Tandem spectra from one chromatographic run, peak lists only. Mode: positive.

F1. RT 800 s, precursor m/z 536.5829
211.1326|6
226.9708|11
235.1230|8
259.1306|8
265.9591|9
266.2525|11
283.9629|6
284.2971|9
300.9474|6
314.9933|10
324.8962|6
327.2321|7
327.3365|12
336.8089|7
352.9887|6
354.3960|8
372.9647|10
394.2567|8
400.9910|8
401.9321|6
402.3112|10
420.8011|9
422.8407|8
425.1847|6
489.7950|6
490.8306|7
492.5605|6
495.3049|13
496.2998|14
518.5565|9
520.5298|9
533.4219|6
534.3554|7
534.4100|6
534.5026|6
536.5754|100

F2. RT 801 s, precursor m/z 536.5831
102.0911|14
177.1732|9
184.0385|7
184.8887|10
200.9493|11
226.9467|17
231.7781|10
264.1652|10
264.2659|10
265.9649|7
270.3173|13
275.9117|11
283.2858|11
284.2949|23
284.3452|9
285.2991|17
289.7942|9
297.1342|12
318.7875|8
336.9221|10
352.9026|11
402.9740|9
453.7720|8
454.9725|9
467.4350|10
470.7885|8
494.9262|6
496.0824|6
497.0137|6
497.1069|8
530.6721|7
533.3391|10
534.3507|9
534.4427|11
534.5209|8
536.5797|100

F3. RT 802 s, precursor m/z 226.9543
128.1514|100
137.9589|65
146.9536|82
150.1306|69
159.9825|71
182.0943|53
184.1869|38
184.2058|68
184.9818|38
185.1089|89
186.1041|81
186.2073|60
212.1280|65
213.1034|83
225.1384|72

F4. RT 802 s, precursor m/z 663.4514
109.1007|10
158.9647|10
161.1350|11
200.9492|9
207.1721|9
211.0977|8
219.0977|10
226.9569|9
242.9318|9
255.1064|8
264.2718|9
311.2961|36
311.9452|8
327.1310|8
357.2036|9
359.2219|9
361.2274|9
407.2020|25
455.8896|8
475.3389|11
476.3366|12
483.3832|7
489.3572|19
490.3850|10
491.3330|10
505.3466|13
522.2971|9
572.4250|9
592.4961|10
617.3751|8
637.3281|8
644.6441|8
660.5181|13
661.3770|8
661.4584|11
663.4420|100

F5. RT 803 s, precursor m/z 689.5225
134.9946|9
158.9697|9
177.1572|11
184.0222|8
184.0708|21
203.0762|12
217.1050|11
226.9506|26
233.9098|9
259.9223|10
262.8502|8
267.8784|8
270.9686|13
315.0177|10
316.1986|10
352.8912|9
357.2073|9
375.3472|8
394.8414|10
416.9598|9
488.8833|9
549.4918|16
574.8845|8
623.9593|9
627.5636|9
654.8455|8
656.2467|9
667.4232|8
686.4531|12
686.4933|14
686.6445|10
687.3383|10
687.4242|13
687.4629|15
687.4808|13
689.5146|100

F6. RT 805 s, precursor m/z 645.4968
135.0017|9
158.9648|8
227.9553|11
262.2474|11
264.2714|15
265.2792|9
282.2852|10
284.8523|9
308.8600|9
316.1777|8
329.2079|8
343.2109|9
357.2118|8
359.2255|11
360.2269|8
369.0509|8
371.1336|9
376.2156|8
383.0595|8
396.9444|11
407.1075|8
418.3674|9
421.9041|8
495.4002|9
505.3228|11
576.9960|10
584.3862|10
586.3604|8
586.9967|9
599.4928|15
615.4289|8
630.6147|16
642.4888|11
643.4431|11
643.4856|8
645.4883|100

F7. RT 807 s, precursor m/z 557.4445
135.0022|66
149.0234|88
157.0138|100
158.9649|38
198.9739|79
206.0168|60
215.1801|72
217.0819|68
218.9184|53
226.9589|76
233.1012|72
243.9411|63
270.1473|53
284.9028|41
285.9384|96
294.9395|65
296.0274|100
335.2841|53
341.8903|81
347.3321|74
351.9875|54
352.8992|69
353.8157|75
353.9168|47
354.8909|56
406.9632|40
421.8920|50
489.0160|44
490.8353|56
500.5209|44
503.4906|49
513.9040|54
554.6475|57
554.8783|60
555.2909|51
555.3874|56

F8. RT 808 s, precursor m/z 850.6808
107.9647|4
129.9875|5
184.0766|9
218.9185|5
226.9512|8
236.9455|4
242.9397|4
260.9151|4
266.9709|5
270.9773|4
294.2223|3
310.9203|4
315.0713|3
329.2046|3
349.2339|3
378.3110|4
380.2451|4
420.8342|4
467.3062|4
505.3770|6
534.4249|4
595.4753|3
615.8442|3
617.4355|3
618.8952|4
651.5863|3
670.6263|4
670.8273|3
717.8012|4
718.8556|3
779.5497|4
779.7386|3
782.5618|4
790.5400|4
835.6461|5
850.6730|100

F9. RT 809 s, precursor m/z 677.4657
98.9844|13
109.1009|9
112.0727|13
135.0990|10
184.0726|39
192.9261|11
195.1022|12
200.9547|27
211.0921|12
216.9236|11
225.1069|10
227.1269|18
227.9555|11
242.9196|12
249.1139|12
249.9142|11
270.9780|15
307.1593|10
323.2700|12
391.1615|13
391.2001|9
408.8968|12
421.2197|13
429.9133|10
467.3817|15
472.8994|11
473.9249|10
475.3210|9
505.3480|27
506.3507|12
507.3474|10
617.1853|15
617.5295|11
658.5748|9
675.5317|26
677.4574|100

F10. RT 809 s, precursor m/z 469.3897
128.9504|8
145.0513|6
149.1449|8
158.9675|7
200.9515|9
202.0173|6
227.8714|8
233.9072|3
265.9591|7
336.9188|5
355.9908|5
398.8065|7
401.9365|6
423.9673|5
425.3329|6
427.3135|4
430.3095|3
463.9140|5
464.6730|4
464.9648|4
467.3605|5
467.4313|6
467.5302|4
469.3876|100

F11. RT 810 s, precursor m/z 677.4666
95.0853|4
109.1030|3
112.1001|4
119.0897|4
135.1013|4
136.0816|3
173.1096|4
184.0730|11
189.1358|3
193.0902|3
195.1007|3
200.9516|6
211.0972|6
217.1096|4
227.1284|6
239.2548|4
280.2196|3
336.9268|5
338.9640|3
341.3020|4
404.9171|6
421.2274|9
422.2291|4
467.3712|4
468.3851|4
472.9086|7
483.3773|4
489.3592|8
490.3488|6
491.3522|4
505.3478|11
506.3480|4
605.4530|3
674.3990|4
675.5450|8
677.4612|100

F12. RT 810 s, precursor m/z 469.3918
135.0065|4
158.9650|5
197.2205|4
226.9514|6
234.9158|3
265.9647|10
268.9386|3
277.1829|5
288.9719|6
336.8130|3
352.8022|4
405.3231|4
410.3187|3
425.3412|3
426.3391|4
431.2886|5
467.3802|4
469.3871|100

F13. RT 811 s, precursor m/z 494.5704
107.9688|7
157.0837|6
184.8929|13
226.9501|5
242.2828|7
250.8652|6
269.3043|5
270.2456|9
270.2882|5
270.3111|5
270.9757|13
278.1512|7
301.9221|10
325.2088|4
363.7866|5
371.2299|4
394.8976|6
419.7367|6
425.3494|5
436.3456|8
445.0353|4
447.1833|5
449.3533|5
451.3514|7
452.3451|4
453.7811|5
469.3739|6
471.7872|6
492.3667|5
492.4109|6
492.4506|5
492.8173|4
494.5650|100

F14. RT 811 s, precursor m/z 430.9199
95.0484|11
133.0687|8
150.1236|9
151.1324|14
158.9635|25
184.0684|10
215.1510|8
226.9499|100
227.9495|8
233.9164|5
291.2022|9
294.9397|19
361.3575|14
362.9202|9
365.1316|7
382.2969|10
387.9678|8
428.3138|7
429.2823|13
429.3708|27

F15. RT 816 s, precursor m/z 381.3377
107.9647|6
129.9920|6
134.9971|6
158.9631|11
226.9519|5
243.1056|5
243.9375|7
248.0926|4
349.1593|4
381.3345|100

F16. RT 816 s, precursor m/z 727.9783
123.1127|10
146.9872|12
184.0726|16
200.9551|16
226.9496|10
323.2842|14
346.7945|10
347.0985|10
379.9229|10
393.1552|11
406.8631|14
441.2353|11
453.3769|10
475.3425|15
498.9104|12
542.4913|25
543.5034|11
585.5325|10
587.5339|11
589.5701|10
591.5694|13
661.4786|12
666.4797|16
685.4345|100
686.4333|41
687.4368|14
703.4453|14
704.9557|15
705.5000|10
710.5360|10
724.5305|11
725.0331|11
725.4780|17
725.5568|23
726.1696|11
727.9711|43

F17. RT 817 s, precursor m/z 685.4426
129.9965|7
147.1126|6
150.1258|6
184.0710|8
200.9560|7
216.9241|5
219.1687|7
226.9537|9
280.8927|6
298.9071|5
318.2122|5
353.1534|5
379.9266|6
381.2389|5
399.1720|6
466.9019|6
487.9290|5
495.4092|9
499.1637|5
500.1513|5
515.3712|6
535.3912|5
543.2991|6
579.3314|6
618.4988|6
618.5978|5
619.4445|7
638.9778|5
670.9247|5
681.9756|6
682.4434|6
682.4850|5
683.4339|7
683.4992|10
683.9311|5
685.4343|100

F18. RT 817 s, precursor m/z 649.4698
109.1007|11
132.9911|8
136.0884|8
142.0991|7
155.1069|7
235.1322|6
239.2392|7
245.2358|10
252.2728|11
299.1549|7
361.2362|7
362.9223|7
393.2223|8
447.9004|8
456.3733|13
467.3750|10
477.3404|7
478.3418|6
489.3598|13
490.3634|8
498.9103|7
515.8773|8
516.9285|13
529.5269|7
532.2782|7
538.9150|7
581.9450|6
597.7303|7
612.3965|7
613.4114|7
630.5992|8
632.6298|7
646.4677|7
647.4482|24
647.8068|8
649.4660|100

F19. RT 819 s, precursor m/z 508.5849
134.9994|8
145.0584|9
163.0760|14
174.9946|5
176.0651|9
200.9465|8
216.9147|7
226.9468|7
243.9378|11
246.1154|10
247.7885|8
256.3015|10
265.9636|9
270.3206|9
272.7769|5
284.2916|5
302.9220|9
306.8905|9
334.8031|10
353.9241|9
376.8373|6
380.9474|7
396.4450|5
441.2895|9
442.2934|6
464.3530|10
465.3850|9
466.3171|7
467.2502|11
474.4185|10
493.4178|7
504.2274|5
505.4929|7
506.3076|8
506.3926|8
508.5781|100

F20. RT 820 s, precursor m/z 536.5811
184.8873|4
194.9297|5
216.9176|4
256.2650|4
265.2624|4
270.0753|4
270.3141|5
270.9719|5
284.2948|4
285.3396|4
286.8443|5
298.3396|4
301.2065|5
302.9255|4
303.0190|5
326.3004|5
330.0969|4
354.3736|5
355.1195|4
355.3824|7
362.8986|6
364.8955|6
367.3326|4
408.7758|5
408.9327|5
453.7853|3
458.3878|4
471.7997|5
482.4893|4
518.5930|6
521.5521|5
533.3762|4
533.8911|3
534.4021|4
534.4470|4
536.5756|100

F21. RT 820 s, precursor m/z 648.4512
135.0017|28
156.1172|23
158.9674|23
181.0888|20
195.1003|25
200.9522|20
209.1075|25
226.9516|39
233.0738|24
240.2438|21
249.1658|28
261.1625|24
264.2662|19
269.2322|27
303.1368|19
306.1589|19
325.2085|22
347.1878|21
360.9601|19
372.2039|24
447.8944|21
467.3105|22
475.3221|24
489.3416|47
579.4752|25
606.4127|24
629.4304|27
630.6194|22
631.6241|23
643.4730|32
645.4464|42
646.2830|26
646.4347|27
646.5176|21
646.5815|31
648.4471|100

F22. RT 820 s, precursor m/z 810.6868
120.9713|6
132.9883|6
135.1007|12
146.9799|18
150.1277|100
151.1316|18
158.9678|7
174.9604|6
184.0723|60
216.9190|6
217.1023|5
233.0100|6
236.1648|6
353.1047|8
405.3708|7
433.9789|7
437.1812|6
452.3828|7
470.8622|6
494.5679|5
506.9438|7
509.2810|6
549.4395|5
566.8730|6
577.5031|6
603.9402|6
605.5375|6
608.8851|6
617.4995|6
667.1310|5
711.3159|7
743.5732|7
752.5107|5
807.8791|7
808.4958|5
808.5886|18

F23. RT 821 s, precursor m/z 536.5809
133.1008|6
216.9265|7
243.2421|7
264.2655|6
265.9715|4
268.7654|3
270.3141|4
270.9690|5
282.2886|8
284.2962|15
285.3430|6
328.1869|4
334.9088|4
336.9259|5
341.3569|5
354.3737|5
369.3952|6
400.8990|5
453.7765|4
460.3286|4
466.3516|3
469.8652|4
480.3104|8
489.7996|5
492.5430|5
494.9398|4
495.3295|7
501.8618|4
503.3297|8
520.5027|5
521.5248|4
533.3394|7
534.3372|4
535.0137|5
536.5776|100

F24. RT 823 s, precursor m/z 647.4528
109.0987|11
136.0071|13
182.0246|9
223.1285|11
226.9449|10
270.9754|12
286.1806|11
337.1378|10
339.0332|9
340.8275|9
357.2115|9
359.2190|16
361.2265|12
361.2664|11
373.2454|10
391.2159|13
394.9051|9
413.8653|10
443.9230|13
445.9632|10
453.3550|9
475.3318|15
487.9382|9
492.3398|8
564.9745|12
576.8915|9
577.4073|10
587.5466|10
630.3293|8
632.6245|9
632.6799|10
643.9866|10
644.5234|9
644.6217|13
645.4511|28
647.4473|100

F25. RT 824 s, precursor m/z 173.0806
133.9770|6
135.1048|9
148.9771|9
158.0928|13
160.0960|4
171.1329|5
173.0785|100

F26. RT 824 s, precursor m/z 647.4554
111.0781|9
150.1250|8
171.9723|6
200.9521|6
241.9959|6
247.0122|7
264.2672|6
265.9603|7
275.1552|6
285.2219|7
294.9325|8
300.1676|8
327.2357|7
339.1945|7
357.1921|8
361.2021|9
375.9300|7
391.2127|14
408.9447|7
446.8462|6
453.3652|7
467.3678|7
472.9026|6
475.3324|7
489.3492|12
495.8344|8
509.9453|7
514.8109|8
514.8832|7
521.5746|7
576.9578|6
644.5876|6
645.3517|6
645.4048|12
645.4413|15
647.4462|100

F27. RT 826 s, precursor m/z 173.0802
107.9667|7
135.1033|6
146.0934|9
148.9796|4
159.0954|8
160.0977|13
173.0785|100

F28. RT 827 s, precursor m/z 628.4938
135.0018|17
141.0903|9
150.1270|32
151.1348|9
199.0750|12
200.9523|20
205.0895|10
216.9201|10
226.9530|23
232.1664|10
249.1942|8
263.9780|10
265.9638|8
281.1598|9
285.2087|8
327.8015|9
339.1911|10
341.2210|11
342.1665|8
343.1870|11
357.1967|10
359.2156|9
362.2240|9
374.9046|9
456.8555|11
472.8943|8
560.1273|9
560.4991|100
561.5054|70
573.3311|9
610.4679|8
611.3828|9
613.4020|12
614.1317|11
626.3787|8
626.5153|25

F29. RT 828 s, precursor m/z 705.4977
150.1298|10
155.1119|13
158.9664|18
171.1019|11
172.9709|12
173.0782|12
184.0740|33
185.0742|10
195.0993|13
200.9495|11
226.9509|15
230.1995|11
249.8922|11
265.9508|12
277.1398|10
336.9252|11
362.9337|12
381.0954|10
404.9184|11
430.9107|19
449.2393|16
480.3633|14
497.8310|11
504.9521|10
566.8971|10
573.4883|12
644.5644|11
646.5039|10
647.4457|16
663.4612|13
671.6935|11
683.4272|12
702.5643|11
703.4786|18
703.5655|18
705.4947|100

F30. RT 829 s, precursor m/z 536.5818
252.2708|9
264.2692|100
265.2709|22
265.9637|6
266.1877|4
266.2731|5
282.2805|13
284.2963|5
354.3738|6
502.4958|14
520.5052|64
521.5132|22
522.5108|6
536.5771|54

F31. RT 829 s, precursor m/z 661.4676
109.1008|18
123.1171|10
127.0769|10
129.9875|7
135.0041|14
183.1030|10
188.9524|7
195.0993|11
240.2377|9
326.2107|8
339.1947|9
340.6955|8
357.1994|8
359.2204|13
361.1721|8
373.0495|10
373.2033|7
374.8391|7
375.2225|7
402.2237|11
407.2323|8
433.2414|8
443.9317|10
456.8462|7
467.3547|9
468.3723|9
469.3651|13
482.9573|9
544.8683|7
576.8340|7
646.6426|9
659.3981|7
659.4698|8
659.5095|8
659.6030|8
661.4632|100

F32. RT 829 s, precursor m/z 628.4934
147.1151|6
150.1284|17
151.1348|7
155.1094|6
173.0912|5
186.9933|7
200.9594|10
201.9607|5
216.9330|6
217.1057|6
233.8950|6
237.1048|7
270.9686|7
298.0236|6
319.1610|6
330.2055|6
343.1684|5
345.2056|5
364.2269|8
407.9033|8
409.0979|7
423.9426|6
430.9165|5
437.8766|5
507.4280|6
512.4164|7
520.2850|7
560.4987|100
561.5010|28
562.5062|20
562.7962|7
583.3961|6
612.9091|7
613.0717|7
625.4028|8
625.5173|5

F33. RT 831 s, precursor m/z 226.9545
90.9771|72
97.1004|53
98.9605|70
109.1132|70
117.9564|58
118.9701|73
123.1104|63
126.9647|52
136.0837|29
138.0946|75
153.1352|54
158.9646|55
161.9698|100
166.1554|82
182.0809|64
184.2032|40
209.1103|67
209.1707|55
212.0183|42
212.1082|36
225.1345|71

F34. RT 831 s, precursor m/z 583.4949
135.0001|6
158.9648|8
162.0484|4
175.0288|7
175.9436|8
184.8981|6
200.9585|8
205.9795|6
216.9146|6
226.9529|6
243.9378|4
244.9864|6
256.2330|7
262.8891|6
270.9721|5
283.2824|5
286.1536|4
309.9785|6
311.9265|5
313.0290|4
343.2087|5
362.9311|13
363.9380|6
371.8893|6
379.9021|5
428.1527|7
447.9026|5
447.9321|7
519.9668|6
525.8465|6
536.5786|10
552.2979|7
558.0186|7
580.4334|6
581.4023|7
583.4902|100

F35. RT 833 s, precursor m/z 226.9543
95.0890|74
142.1582|49
143.9593|91
148.9624|54
158.9672|60
163.9692|45
166.1553|48
184.2031|44
186.1014|64
197.1084|100
209.1131|67
210.1129|69
211.1382|48
225.0770|49
225.1003|75

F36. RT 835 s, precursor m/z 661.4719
109.1003|3
110.1050|1
137.0943|1
155.1072|2
165.0900|1
173.1174|1
195.1006|5
196.0988|1
226.9978|1
229.1588|1
235.1321|1
239.2364|2
240.2407|1
270.9767|1
309.1853|1
345.2358|1
362.9478|1
383.2436|3
390.9797|1
405.2229|8
406.2345|3
467.3712|10
468.3737|2
469.3810|1
483.4250|1
489.3534|13
489.4251|1
490.3611|3
491.3598|2
497.3333|1
504.3569|1
591.5082|2
629.7498|1
641.4198|1
659.5856|1
661.4645|100

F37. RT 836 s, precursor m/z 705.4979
109.1028|9
153.0933|12
154.9854|10
171.0991|8
179.1363|10
184.0763|15
195.1030|8
200.9493|14
226.9506|13
227.1288|12
264.9357|10
287.2724|12
294.8607|8
294.9511|8
315.1982|11
334.2025|8
336.8929|7
362.9221|13
364.3672|10
419.2634|8
421.2245|12
430.9153|15
446.2448|8
487.9073|8
519.3907|9
519.4224|9
533.3693|22
536.3723|7
551.4283|14
639.4204|10
641.4299|8
679.1769|10
684.5764|8
702.4423|10
703.5627|20
705.4886|100

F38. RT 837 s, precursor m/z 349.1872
197.9785|9
216.9264|8
225.8270|9
238.2614|10
264.2656|12
280.1527|11
309.1959|10
311.2008|9
331.2006|10
346.7655|5
347.0761|14
347.1584|12
347.1948|8
349.1828|100

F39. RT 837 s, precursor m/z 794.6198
107.9646|8
146.9823|8
158.9599|7
161.0569|7
173.0885|12
184.0700|7
188.1379|8
200.9522|7
242.8450|8
243.9472|9
255.9338|7
270.9802|16
314.9969|7
325.2192|8
383.1843|8
406.9751|7
461.3325|9
472.2926|7
496.3176|9
497.3246|10
525.2764|8
532.9120|9
542.3717|8
600.8825|7
610.8608|7
614.8910|7
631.1490|9
637.1479|9
694.7733|9
711.4061|7
718.8408|7
729.4929|9
761.5126|10
791.5493|8
792.6448|7
794.6098|100

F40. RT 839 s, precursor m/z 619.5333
101.9907|18
105.9886|19
135.0043|17
254.9223|18
267.9164|18
269.9355|24
274.9329|23
288.9364|20
291.9415|17
309.9523|25
327.9706|20
331.9552|18
332.9378|25
347.1800|17
347.2208|17
351.9602|39
353.9569|37
371.9662|22
393.9689|28
396.9577|17
411.9797|41
413.9765|41
415.9710|27
416.9766|32
457.9917|21
476.0028|39
477.9821|41
481.8994|19
532.3793|19
540.0078|100
558.0102|55
594.7176|18
617.1979|26
617.4427|17
617.5283|22
619.5325|30

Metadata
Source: Streptococcus vestibularis
Instrument: maXis
Run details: material: biofilm extract
Project: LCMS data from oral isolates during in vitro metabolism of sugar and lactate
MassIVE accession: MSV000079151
